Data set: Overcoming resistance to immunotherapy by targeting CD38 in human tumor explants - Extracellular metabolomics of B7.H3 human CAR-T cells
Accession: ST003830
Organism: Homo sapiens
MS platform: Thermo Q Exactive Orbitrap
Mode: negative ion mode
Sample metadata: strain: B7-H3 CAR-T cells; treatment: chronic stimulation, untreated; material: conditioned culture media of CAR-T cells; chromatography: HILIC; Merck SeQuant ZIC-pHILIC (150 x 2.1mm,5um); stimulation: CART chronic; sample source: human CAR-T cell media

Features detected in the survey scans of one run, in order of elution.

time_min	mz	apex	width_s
9.78	405.067	4.3e5	17
9.78	305.032	4.1e5	14
9.78	213.016	3.8e5	14
9.78	303.051	3.8e5	10
9.78	103.999	3.2e5	68
9.78	389.985	3.1e5	13
9.78	292.083	3.1e5	9
9.78	505.012	2.9e5	15
9.78	198.040	2.8e5	12
9.78	72.009	2.7e5	9
9.78	229.035	2.5e5	71
9.80	214.048	2.6e6	10
9.80	292.067	7.4e5	14
9.80	331.046	6.4e5	25
9.80	205.035	4.5e5	14
9.80	240.062	4.4e5	8
9.80	393.048	3.5e5	28
9.80	249.061	2.7e5	15
9.80	389.072	2.6e5	7
9.80	169.014	2.4e5	48
9.80	395.083	2.4e5	24
9.82	409.098	1.3e6	20
9.82	377.072	7.4e5	16
9.82	461.073	5.3e5	32
9.82	427.035	4.3e5	16
9.82	186.025	3.5e5	12
9.82	360.055	3.3e5	15
9.82	383.083	2.9e5	7
9.82	128.039	2.8e5	9
9.82	126.019	2.5e5	39
9.82	537.089	2.4e5	9
9.84	337.062	2.7e6	10
9.84	359.044	9.2e5	11
9.84	202.072	4.4e5	11
9.84	188.056	3.9e5	22
9.84	321.094	3.7e5	10
9.84	242.066	3.6e5	9
9.84	320.011	3.0e5	13
9.84	409.025	2.7e5	22
9.86	147.043	1.4e6	12
9.86	184.001	8.9e5	10
9.86	134.049	7.4e5	10
9.86	250.019	6.6e5	13
9.86	107.066	6.4e5	9
9.86	187.024	6.1e5	25
9.86	293.098	5.3e5	9
9.86	172.061	5.3e5	12
9.86	371.974	5.1e5	23
9.86	276.072	4.6e5	14
9.86	249.023	2.7e5	13
9.86	506.097	2.7e5	8
9.86	375.018	2.6e5	13
9.86	209.990	2.4e5	8
9.88	297.022	2.6e6	10
9.88	372.970	1.9e6	28
9.88	132.030	1.4e6	3
9.88	144.006	1.0e6	30
9.88	246.061	8.5e5	12
9.88	331.055	7.8e5	9
9.88	488.161	6.7e5	11
9.88	228.051	6.1e5	12
9.88	162.040	5.8e5	23
9.88	232.082	5.0e5	10
9.88	218.066	4.2e5	21
9.88	450.947	3.6e5	24
9.88	262.056	3.5e5	15
9.88	337.050	3.5e5	7
9.88	346.058	3.3e5	10
9.88	327.996	3.2e5	10
9.88	231.014	3.1e5	16
9.88	182.058	3.1e5	12
9.88	151.056	3.1e5	8
9.88	96.985	2.7e5	100
9.88	144.030	2.5e5	25
9.90	290.051	1.5e6	13
9.90	353.036	6.2e5	14
9.90	274.056	3.5e5	17
9.90	407.178	3.5e5	10
9.90	397.988	2.4e5	10
9.92	343.123	5.2e5	9
9.92	146.065	5.1e5	5
9.92	333.045	3.5e5	21
9.92	239.114	3.1e5	9
9.92	321.141	2.7e5	9
9.92	338.065	2.5e5	8
9.94	275.040	1.9e6	21
9.94	186.040	1.9e6	9
9.94	189.040	5.6e5	12
9.94	265.056	4.3e5	28
9.94	232.046	3.5e5	29
9.94	146.035	3.2e5	14
9.94	146.000	3.0e5	9
9.94	182.009	2.8e5	9
9.94	369.044	2.7e5	18
9.94	247.093	2.7e5	12
9.94	330.051	2.5e5	22
9.96	411.058	5.4e5	20
9.96	257.125	3.3e5	16
9.98	301.065	2.7e6	7
9.98	323.047	5.9e5	6
